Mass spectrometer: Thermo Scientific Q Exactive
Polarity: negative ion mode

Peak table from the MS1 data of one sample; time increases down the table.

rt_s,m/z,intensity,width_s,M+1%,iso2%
911,154.941,2.5e4,3,-,-
911,146.910,3.0e4,3,-,-
911,94.952,2.5e4,3,-,-
911,121.073,2.1e4,6,-,-
911,118.976,2.1e4,3,-,-
911,126.860,1.8e4,3,-,-
911,304.939,1.7e4,20,-,-
912,155.062,3.7e4,12,-,-
912,130.992,1.9e4,21,-,-
913,77.015,1.7e4,3,-,-
914,173.004,1.7e4,69,-,-
915,200.119,1.6e4,71,-,-
916,309.170,2.0e4,127,-,-
917,357.174,1.6e4,7,-,-
918,298.060,1.8e4,82,-,-
919,221.066,5.7e4,2,-,-
919,159.009,2.9e4,93,-,-
919,94.951,3.2e4,5,-,-
919,120.987,2.2e4,5,-,-
919,285.026,1.6e4,18,-,-
919,105.046,1.8e4,89,-,-
920,141.069,6.5e4,2,-,-
920,155.947,3.3e4,108,-,-
920,111.025,1.8e4,94,-,-
920,77.969,1.7e4,98,-,-
920,169.123,1.6e4,84,-,-
921,140.965,8.0e4,3,-,-
921,146.910,3.4e4,2,-,-
921,154.941,3.2e4,2,-,-
921,118.976,2.7e4,2,-,-
922,141.070,9.4e4,3,-,-
922,147.022,4.3e4,10,-,-
922,155.063,3.7e4,4,-,-
922,95.010,3.3e4,4,-,-
922,119.058,3.2e4,11,-,-
922,126.951,2.7e4,11,-,-
922,121.072,2.4e4,19,-,-
924,117.001,2.4e4,48,-,-
925,120.020,8.4e4,232,-,-
925,116.972,3.9e4,14,-,-
925,263.950,2.2e4,109,-,-
926,178.983,3.5e4,126,-,-
927,285.932,2.4e4,91,-,-
928,106.041,1.0e5,2,-,-
928,77.015,1.8e4,6,-,-
929,154.941,3.5e4,3,-,-
929,130.060,1.8e4,34,-,-
930,141.072,4.3e4,2,-,-
930,120.016,1.2e5,234,-,-
931,141.070,9.1e4,11,-,-
931,147.022,4.1e4,21,-,-
931,155.063,3.8e4,25,-,-
931,95.010,3.5e4,23,-,-
931,119.058,3.2e4,23,-,-
933,77.015,1.6e4,3,-,-
934,223.134,1.7e4,41,-,-
935,144.045,4.5e4,118,-,-
936,140.963,9.0e4,8,-,-
936,254.961,3.9e4,120,-,-
937,141.072,6.9e4,3,-,-
937,147.024,2.9e4,3,-,-
937,95.011,2.8e4,3,-,-
937,119.059,2.5e4,4,-,-
937,126.952,2.1e4,4,-,-
937,155.065,2.9e4,5,-,-
937,121.073,1.9e4,4,-,-
937,302.968,1.8e4,97,-,-
938,140.963,9.0e4,6,-,-
938,300.968,1.9e4,40,-,-
938,165.055,1.8e4,144,-,-
938,121.944,1.8e4,82,-,-
939,164.071,1.5e4,59,-,-
940,101.006,2.5e4,115,-,-
940,113.061,1.9e4,92,-,-
940,77.015,1.9e4,5,-,-
941,96.939,1.8e4,65,-,-
943,360.935,1.7e4,97,-,-
943,75.029,2.0e4,21,-,-
943,200.023,9.5e4,117,-,-
943,141.070,8.8e4,4,-,-
943,121.071,2.4e4,23,-,-
943,97.000,2.0e4,22,-,-
943,116.080,1.7e4,43,-,-
944,126.950,2.6e4,23,-,-
944,179.114,1.6e4,80,-,-
945,237.957,2.2e4,66,-,-
946,140.964,8.5e4,2,-,-
946,146.909,3.4e4,18,-,-
946,77.015,2.1e4,5,-,-
946,197.993,3.8e4,116,-,-
946,130.060,1.7e4,18,-,-
948,140.963,9.0e4,3,-,-
948,154.940,3.9e4,6,-,-
948,94.951,3.3e4,8,-,-
948,118.975,3.1e4,9,-,-
948,126.859,2.7e4,9,-,-
948,120.987,2.6e4,8,-,-
948,200.934,1.8e4,8,-,-
949,126.951,2.3e4,3,-,-
949,140.964,8.4e4,3,-,-
949,256.961,2.3e4,55,-,-
949,77.015,2.0e4,4,-,-
950,116.972,3.4e4,25,-,-
950,322.044,3.0e4,48,-,-
950,252.978,1.7e4,56,-,-
952,141.070,8.3e4,3,-,-
952,95.010,3.1e4,4,-,-
952,147.023,2.9e4,6,-,-
953,155.063,3.5e4,4,-,-
953,119.058,2.9e4,7,-,-
953,121.072,2.5e4,6,-,-
953,75.029,2.1e4,6,-,-
954,302.054,1.9e4,67,-,-
955,74.988,2.3e4,19,-,-
955,116.972,3.3e4,7,-,-
957,141.069,5.0e4,2,-,-
958,96.939,2.4e4,19,-,-
958,284.030,1.9e4,53,-,-
958,130.060,1.7e4,12,-,-
958,398.123,4.1e4,62,-,-
958,250.981,3.7e4,64,-,-
958,259.990,2.2e4,40,-,-
958,424.969,1.6e4,14,-,-
959,327.086,2.7e4,75,-,-
959,125.900,1.8e4,23,-,-
960,141.070,8.3e4,7,-,-
960,97.000,2.4e4,8,-,-
960,147.023,2.1e4,19,-,-
961,295.920,3.6e4,56,-,-
961,342.917,2.7e4,158,-,-
961,300.870,3.3e4,73,-,-
961,154.941,3.2e4,6,-,-
961,398.024,2.8e4,56,-,-
961,327.181,1.7e4,86,-,-
961,141.067,1.5e4,2,-,-
962,140.964,8.3e4,6,-,-
962,425.123,2.6e4,72,-,-
962,116.888,2.4e4,18,-,-
962,200.933,2.1e4,11,-,-
962,157.035,1.7e4,71,-,-
962,261.028,2.2e4,39,-,-
962,286.003,1.7e4,59,-,-
963,224.803,5.6e4,10,-,-
963,357.973,2.5e4,46,-,-
963,238.957,1.6e4,29,-,-
964,278.999,1.1e5,77,26,-
964,141.071,7.7e4,4,-,-
964,226.801,3.3e4,9,-,-
964,155.064,3.1e4,11,-,-
964,95.010,2.7e4,19,-,-
964,119.058,2.5e4,23,-,-
964,285.026,2.1e4,28,-,-
964,130.060,1.7e4,5,-,-
964,357.174,2.4e4,44,-,-
964,132.868,2.2e4,10,-,-
964,392.907,1.7e4,29,-,-
964,204.000,3.0e4,56,-,-
964,77.015,2.2e4,16,-,-
965,116.888,2.6e4,31,-,-
965,118.975,2.5e4,51,-,-
965,146.909,2.1e4,17,-,-
965,150.056,1.6e4,56,-,-
966,321.048,3.9e4,54,-,-
966,325.967,2.6e4,44,-,-
966,316.739,2.7e4,10,-,-
966,742.067,2.3e4,30,-,-
967,391.908,3.4e4,76,-,-
967,116.972,2.9e4,3,-,-
967,612.147,2.3e4,41,-,-
967,118.932,2.1e4,24,-,-
967,176.895,1.8e4,36,-,-
968,218.006,1.7e4,43,-,-
969,126.860,2.4e4,2,-,-
969,194.819,2.1e4,29,-,-
969,270.888,1.6e4,21,-,-
969,126.951,2.3e4,5,-,-
969,119.059,2.3e4,9,-,-
970,141.071,7.5e4,3,-,-
970,350.860,2.9e4,24,-,-
970,121.072,2.6e4,26,-,-
970,116.969,2.6e4,21,-,-
970,194.993,2.3e4,23,-,-
970,201.117,2.2e4,21,-,-
970,96.999,3.5e4,6,-,-
970,126.950,2.7e4,12,-,-
970,75.029,2.6e4,23,-,-
970,77.015,2.3e4,6,-,-
971,114.936,7.4e4,248,-,-
971,218.942,3.5e4,27,-,-
971,194.817,1.8e4,6,-,-
971,116.889,2.6e4,7,-,-
971,210.931,2.3e4,64,-,-
971,200.936,2.3e4,7,-,-
971,118.976,2.3e4,7,-,-
971,249.986,1.9e4,51,-,-
971,77.014,1.8e4,3,-,-
972,143.915,2.3e4,27,-,-
972,137.891,2.6e4,32,-,-
972,120.987,2.4e4,7,-,-
972,94.951,2.3e4,7,-,-
